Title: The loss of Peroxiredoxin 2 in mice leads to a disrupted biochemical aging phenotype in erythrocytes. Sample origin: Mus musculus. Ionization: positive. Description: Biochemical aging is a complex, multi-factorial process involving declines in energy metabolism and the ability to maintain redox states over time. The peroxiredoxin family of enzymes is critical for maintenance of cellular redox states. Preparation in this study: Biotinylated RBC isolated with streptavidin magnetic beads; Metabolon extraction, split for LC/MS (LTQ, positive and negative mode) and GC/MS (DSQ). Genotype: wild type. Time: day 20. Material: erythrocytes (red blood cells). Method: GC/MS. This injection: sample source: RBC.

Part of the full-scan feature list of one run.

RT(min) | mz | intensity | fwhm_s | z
6.19 | 102.2 | 3.1e5 | 1 | -
6.19 | 130.1 | 3.0e5 | 1 | -
6.19 | 178.0 | 3.0e5 | 1 | -
6.19 | 204.0 | 3.0e5 | 1 | -
6.19 | 180.0 | 2.9e5 | 1 | -
6.19 | 203.0 | 2.8e5 | 1 | -
6.19 | 73.0 | 6.3e7 | 1 | 1
6.19 | 298.1 | 1.3e7 | 1 | -
6.19 | 193.0 | 6.5e6 | 1 | -
6.19 | 147.1 | 6.2e6 | 1 | 1
6.19 | 296.8 | 4.4e6 | 1 | -
6.19 | 72.0 | 4.3e6 | 1 | -
6.19 | 91.1 | 3.7e6 | 1 | -
6.19 | 131.0 | 3.2e6 | 1 | -
6.19 | 92.1 | 2.8e6 | 1 | 1
6.19 | 312.9 | 2.2e6 | 2 | -
6.19 | 205.1 | 2.2e6 | 1 | -
6.19 | 77.0 | 2.0e6 | 1 | -
6.19 | 115.0 | 1.9e6 | 1 | -
6.19 | 119.0 | 1.7e6 | 1 | -
6.19 | 194.1 | 1.6e6 | 1 | -
6.19 | 295.1 | 1.4e6 | 2 | -
6.19 | 210.1 | 1.3e6 | 1 | -
6.19 | 117.0 | 1.2e6 | 1 | -
6.19 | 269.1 | 1.2e6 | 1 | 1
6.19 | 221.2 | 1.2e6 | 1 | -
6.19 | 103.0 | 1.1e6 | 1 | -
6.19 | 151.1 | 1.1e6 | 1 | 1
6.19 | 132.0 | 9.9e5 | 1 | -
6.19 | 121.0 | 9.7e5 | 1 | 1
6.19 | 105.1 | 9.6e5 | 1 | -
6.19 | 146.2 | 9.1e5 | 1 | -
6.19 | 162.2 | 8.8e5 | 1 | -
6.19 | 224.4 | 7.5e5 | 1 | -
6.19 | 58.1 | 5.0e5 | 1 | -
6.19 | 167.0 | 5.0e5 | 1 | 1
6.19 | 89.1 | 4.9e5 | 1 | -
6.19 | 282.1 | 4.7e5 | 2 | -
6.19 | 145.0 | 4.6e5 | 1 | -
6.19 | 223.3 | 4.5e5 | 2 | -
6.19 | 253.1 | 4.4e5 | 1 | -
6.19 | 118.0 | 4.3e5 | 1 | -
6.19 | 65.0 | 4.1e5 | 1 | -
6.19 | 255.1 | 4.0e5 | 1 | 1
6.19 | 90.0 | 3.9e5 | 1 | -
6.19 | 123.0 | 3.8e5 | 2 | -
6.19 | 107.0 | 3.6e5 | 1 | -
6.19 | 87.1 | 3.2e5 | 1 | -
6.19 | 310.6 | 3.1e5 | 2 | -
6.19 | 55.1 | 3.0e5 | 1 | -
6.22 | 70.1 | 7.8e5 | 1 | -
6.22 | 160.1 | 3.9e5 | 2 | -
6.22 | 100.1 | 3.3e5 | 1 | -
6.23 | 170.2 | 4.9e5 | 1 | 1
6.41 | 73.1 | 1.5e6 | 4 | -
6.43 | 142.1 | 1.5e6 | 1 | 1
6.46 | 146.6 | 2.9e5 | 3 | -
6.54 | 147.1 | 6.1e5 | 12 | -
6.75 | 73.0 | 2.5e6 | 3 | 1
6.75 | 207.1 | 1.5e6 | 3 | -
6.77 | 208.2 | 3.1e5 | 3 | -
6.90 | 204.2 | 2.6e6 | 1 | 1
6.90 | 73.0 | 3.3e6 | 1 | 1
6.90 | 218.2 | 2.0e6 | 1 | 1
6.90 | 147.1 | 8.5e5 | 2 | -
6.90 | 100.1 | 4.7e5 | 1 | 1
6.91 | 241.1 | 2.2e6 | 2 | 1
6.91 | 256.2 | 4.5e5 | 1 | -
6.91 | 72.3 | 3.0e5 | 2 | -
7.03 | 72.1 | 4.0e5 | 1 | -
7.03 | 216.3 | 3.9e5 | 3 | -
7.03 | 216.3 | 3.3e5 | 2 | -
7.04 | 75.1 | 3.1e5 | 3 | -
7.09 | 112.1 | 3.1e5 | 1 | -
7.10 | 73.0 | 1.7e6 | 1 | 1
7.10 | 218.2 | 7.2e5 | 1 | -
7.10 | 219.2 | 4.6e5 | 1 | -
7.10 | 117.0 | 3.3e5 | 1 | -
7.40 | 126.1 | 3.0e6 | 1 | 1
7.41 | 125.3 | 3.5e5 | 1 | -
7.41 | 75.0 | 3.4e5 | 2 | -
7.83 | 92.1 | 4.0e6 | 1 | 1
7.83 | 91.1 | 3.9e6 | 1 | -
7.83 | 190.2 | 1.0e6 | 1 | 1
7.83 | 57.1 | 6.8e5 | 1 | 1
7.83 | 77.1 | 3.9e5 | 1 | -
7.83 | 90.1 | 3.5e5 | 1 | -
7.83 | 78.0 | 3.3e5 | 1 | -
7.83 | 105.1 | 3.1e5 | 2 | -
7.83 | 73.0 | 1.4e6 | 2 | 1
7.83 | 281.1 | 7.0e5 | 1 | 1
7.88 | 147.1 | 7.7e5 | 2 | -
7.88 | 73.0 | 1.7e6 | 1 | 1
8.07 | 196.2 | 7.5e6 | 2 | 1
8.07 | 73.1 | 4.0e6 | 1 | 1
8.07 | 147.1 | 8.4e5 | 2 | -
8.07 | 77.1 | 5.5e5 | 1 | 1
8.07 | 270.1 | 3.8e5 | 1 | -
8.08 | 195.3 | 5.6e5 | 2 | -
8.12 | 232.2 | 4.9e5 | 1 | -
